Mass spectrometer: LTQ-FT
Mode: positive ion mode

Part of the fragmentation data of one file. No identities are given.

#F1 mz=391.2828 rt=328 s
149.0274 = 100.0
280.0110 = 31.7
149.9411 = 31.5
278.9877 = 19.2
166.9984 = 18.3
374.1834 = 8.6
346.0762 = 7.6
303.0370 = 7.0
350.9847 = 6.8
168.0559 = 4.2
375.2293 = 4.0
360.8438 = 4.0
320.7553 = 3.0
347.1765 = 2.5
262.2893 = 2.0
338.3940 = 1.8
113.0683 = 1.7
306.1550 = 1.7
383.7202 = 1.6
327.8798 = 1.4
324.2198 = 1.3
348.2060 = 1.3

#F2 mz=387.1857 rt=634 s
213.0543 = 100.0
196.0138 = 9.1
195.0624 = 1.2
369.3390 = 1.1

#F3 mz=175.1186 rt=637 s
157.9766 = 100.0
156.9971 = 77.3
116.0166 = 56.7
130.0625 = 35.9
112.0048 = 6.8
69.8804 = 6.7
115.0909 = 2.9
140.0552 = 2.1
71.9995 = 1.7
113.0049 = 1.4

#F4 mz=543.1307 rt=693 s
381.1206 = 100.0
363.2274 = 9.5

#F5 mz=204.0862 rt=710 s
157.9772 = 100.0
113.9191 = 95.4
167.9613 = 87.4
185.9986 = 55.1
125.9276 = 35.6
156.0895 = 25.0
137.9544 = 23.0
95.8719 = 17.1
143.9738 = 12.9
150.0516 = 6.1
126.9090 = 5.6
162.0357 = 4.3
83.8842 = 3.9
96.9725 = 2.6
110.0118 = 2.6
69.9710 = 2.3
145.0102 = 2.3
102.0074 = 2.0
67.9858 = 1.5
84.9058 = 1.2
187.0057 = 1.2
59.9111 = 1.0

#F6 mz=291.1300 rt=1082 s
175.1230 = 100.0
201.0774 = 5.0
273.1241 = 4.2
231.0600 = 2.9
256.1698 = 2.8
158.0344 = 2.3
157.1190 = 2.3
274.1942 = 2.0
282.2294 = 1.0

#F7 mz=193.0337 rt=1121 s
174.8833 = 100.0
146.8833 = 5.7

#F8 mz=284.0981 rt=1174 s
151.9642 = 100.0
265.2985 = 1.0

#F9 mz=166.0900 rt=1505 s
119.9390 = 100.0
148.9461 = 4.4
147.9021 = 1.1

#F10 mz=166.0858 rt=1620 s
119.9569 = 100.0
149.0071 = 4.3

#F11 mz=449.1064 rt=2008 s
287.1407 = 100.0

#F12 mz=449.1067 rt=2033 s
287.1301 = 100.0

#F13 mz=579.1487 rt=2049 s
427.1297 = 100.0
291.1540 = 55.7
409.1887 = 53.6
289.0916 = 23.7
247.0814 = 21.7
428.2254 = 19.7
301.0930 = 14.2
410.1882 = 12.2
411.2451 = 11.3
271.0956 = 8.4
303.2194 = 7.4
561.1672 = 5.4
275.0583 = 5.4
453.1080 = 5.0
292.2399 = 4.9
439.1693 = 4.7
259.1959 = 4.1
302.2048 = 3.4
435.2422 = 3.1
248.1086 = 2.7
421.0950 = 2.4
290.0635 = 2.1
287.1362 = 2.0
333.1108 = 1.9
412.1815 = 1.7
543.1686 = 1.6
562.2429 = 1.6
304.2625 = 1.4

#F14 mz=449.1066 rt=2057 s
287.1271 = 100.0

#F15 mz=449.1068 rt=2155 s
317.1266 = 100.0

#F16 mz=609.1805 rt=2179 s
301.1419 = 100.0
463.2374 = 18.5
286.0981 = 4.7

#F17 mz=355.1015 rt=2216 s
162.9631 = 100.0
145.0124 = 3.1

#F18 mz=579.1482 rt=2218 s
427.1883 = 100.0
291.0781 = 58.1
409.1508 = 51.9
301.0798 = 22.4
247.1165 = 21.8
411.3099 = 16.2
289.1525 = 14.8
453.2224 = 9.3
275.0754 = 5.7
303.2432 = 4.8
561.2724 = 4.6
439.2374 = 4.4
271.0804 = 3.7
435.3328 = 3.7
259.1487 = 3.6
543.2484 = 3.1
273.0763 = 2.3
421.1508 = 2.3
283.1088 = 1.8
333.2424 = 1.6
287.0567 = 1.5
165.0738 = 1.4
242.9493 = 1.2
229.0544 = 1.1
299.1735 = 1.1
425.1299 = 1.0

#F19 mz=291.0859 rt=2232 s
139.0151 = 100.0
123.0330 = 99.2
165.0514 = 49.0
273.0651 = 26.0
150.9767 = 25.9
147.0146 = 7.3
168.9628 = 1.8

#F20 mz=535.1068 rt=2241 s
287.1127 = 100.0
491.2137 = 3.1
449.2819 = 2.4

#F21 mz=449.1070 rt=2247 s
317.1377 = 100.0
287.2147 = 6.4

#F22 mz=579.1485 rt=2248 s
427.1046 = 100.0
291.1047 = 58.3
409.1797 = 43.3
247.0934 = 20.9
428.1257 = 16.6
301.0729 = 16.5
289.1115 = 15.5
411.2936 = 13.5
453.1065 = 8.8
410.1981 = 7.8
271.1407 = 6.4
561.1505 = 5.0
303.2162 = 5.0
292.2393 = 4.3
275.1592 = 3.9
421.1420 = 3.5
435.2712 = 3.4
439.1353 = 3.2
259.1921 = 2.8
412.2745 = 2.5
287.0853 = 1.7
229.1096 = 1.7
302.1349 = 1.7
454.1876 = 1.7
543.2098 = 1.7
248.1378 = 1.6
283.1913 = 1.4
276.1951 = 1.3

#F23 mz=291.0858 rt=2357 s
138.9400 = 100.0
122.9153 = 84.5
165.0616 = 46.4
273.0045 = 28.9
151.0101 = 22.3
146.9491 = 7.2
169.0745 = 2.0
209.0179 = 1.1

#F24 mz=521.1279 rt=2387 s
317.1445 = 100.0
318.1715 = 18.9

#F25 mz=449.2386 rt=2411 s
432.2635 = 100.0
404.3066 = 22.8
405.4291 = 7.2
308.2726 = 6.5
421.2964 = 5.4
317.1743 = 4.5
414.1734 = 2.3
305.1969 = 2.2
209.1177 = 1.7
287.2185 = 1.4
386.0076 = 1.1
350.2889 = 1.0

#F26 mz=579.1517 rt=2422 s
331.2042 = 100.0
409.2398 = 31.0
427.1121 = 22.5
291.2402 = 21.8
561.3207 = 17.8
453.2728 = 15.2
300.9966 = 12.2
288.9545 = 11.1
411.0949 = 8.4
247.0726 = 6.7
439.1911 = 5.5
435.2571 = 4.7
313.2256 = 4.3
560.5392 = 4.2
287.1386 = 3.1
271.0925 = 3.1
275.2053 = 2.8
273.1589 = 2.6
454.4093 = 2.6
535.4475 = 2.4
452.6711 = 2.2
489.2473 = 2.0
533.3367 = 2.0
487.4302 = 1.8
493.2092 = 1.7
543.6450 = 1.6
285.0786 = 1.6
303.1266 = 1.4

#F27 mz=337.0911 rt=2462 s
162.9498 = 100.0
181.0186 = 1.9
144.9737 = 1.9
319.2661 = 1.4

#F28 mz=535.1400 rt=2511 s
331.1436 = 100.0

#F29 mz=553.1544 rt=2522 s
349.0890 = 100.0
223.1559 = 28.1
534.9464 = 13.7
331.1635 = 3.3
386.2737 = 2.8
195.0605 = 2.7
391.1110 = 2.7
415.2697 = 2.7
439.3546 = 1.8
373.2321 = 1.7
499.0891 = 1.6
517.2213 = 1.3
476.8405 = 1.3
262.9826 = 1.2

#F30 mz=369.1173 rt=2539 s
177.0624 = 100.0
145.0113 = 3.4
206.9592 = 1.5
351.3235 = 1.3

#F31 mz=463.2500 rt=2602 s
446.2098 = 100.0
418.3239 = 22.9
331.1907 = 10.1
419.3636 = 9.4
322.3059 = 5.2
435.2340 = 4.8
305.1923 = 2.5
428.3235 = 2.4
417.3526 = 1.8
350.1870 = 1.7
209.2056 = 1.5

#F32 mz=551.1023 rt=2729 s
303.1603 = 100.0
304.0964 = 10.9
533.2133 = 4.0
345.1663 = 2.4
534.3113 = 1.0

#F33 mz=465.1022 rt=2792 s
303.1016 = 100.0
333.1830 = 66.5
331.2509 = 4.2
447.3002 = 2.0
429.2862 = 1.7

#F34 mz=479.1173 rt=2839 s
317.1284 = 100.0
461.2003 = 1.5
359.4106 = 1.0

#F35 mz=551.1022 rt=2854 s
303.1030 = 100.0
533.2042 = 3.9
381.1991 = 3.7
411.2454 = 1.4
369.2049 = 1.3

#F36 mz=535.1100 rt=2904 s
331.2118 = 100.0
287.1201 = 50.7
517.3553 = 3.5
516.3815 = 2.2
329.2765 = 1.8
504.1540 = 1.3

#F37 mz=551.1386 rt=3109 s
347.1545 = 100.0
533.1848 = 4.2
389.2787 = 1.7

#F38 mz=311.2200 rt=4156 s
293.2089 = 100.0
275.3390 = 9.3
253.1830 = 7.1
302.1293 = 3.8
270.1177 = 3.4
257.2053 = 3.0
197.1283 = 2.3
267.3045 = 2.2
269.2962 = 2.2
155.0313 = 2.0
149.0723 = 2.0
180.9033 = 2.0
177.1302 = 1.9
210.2149 = 1.9
163.0839 = 1.8
187.2383 = 1.7
281.1950 = 1.7
241.0131 = 1.7
152.9509 = 1.7
169.0953 = 1.7
207.1369 = 1.7
213.0564 = 1.5
150.9942 = 1.5
249.2851 = 1.4
251.0628 = 1.4
158.9724 = 1.3
258.1100 = 1.3
279.9527 = 1.2

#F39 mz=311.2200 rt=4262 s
293.2100 = 100.0
275.3369 = 11.2
253.2394 = 6.2
211.1987 = 5.3
195.1241 = 3.2
302.1394 = 2.8
251.2831 = 2.8
227.1157 = 2.6
183.0818 = 2.3
135.1021 = 2.2
181.0395 = 2.1
163.1449 = 2.1
257.2473 = 2.0
197.0264 = 1.8
209.1142 = 1.8
176.9948 = 1.8
247.2085 = 1.7
120.9853 = 1.7
267.2214 = 1.7
110.8453 = 1.6
223.1412 = 1.6
143.1273 = 1.6
213.2242 = 1.5
225.1134 = 1.4
169.0831 = 1.4
255.1833 = 1.3
221.2303 = 1.3
98.9008 = 1.2

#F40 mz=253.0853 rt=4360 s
253.0861 = 100.0
150.9471 = 9.7
151.9643 = 4.0
238.1544 = 2.0
130.0856 = 0.8
226.1496 = 0.8
239.2618 = 0.8
128.9532 = 0.5

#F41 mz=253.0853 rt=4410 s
150.9569 = 100.0
152.0310 = 38.3
128.9348 = 14.2
226.1321 = 13.9
238.2283 = 13.7
179.1095 = 11.9
239.1698 = 11.7
198.1147 = 9.2

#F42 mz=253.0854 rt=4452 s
151.0350 = 100.0
253.0822 = 60.0
235.1834 = 30.2
238.1358 = 18.0
225.1419 = 13.5
128.9599 = 7.6
127.0452 = 6.6
197.1673 = 5.2
193.1373 = 5.2
210.9541 = 4.6
167.0429 = 4.4
179.1229 = 3.9
207.0716 = 3.4
185.1732 = 3.1
109.1069 = 3.0
181.2151 = 2.9
102.9845 = 2.9
239.2309 = 2.7
134.9835 = 2.3
146.9620 = 2.0
164.9663 = 2.0
114.9690 = 1.7
156.9754 = 1.6
186.2329 = 1.6
205.0008 = 1.6
155.0591 = 1.6
124.9485 = 1.3
188.9663 = 1.3
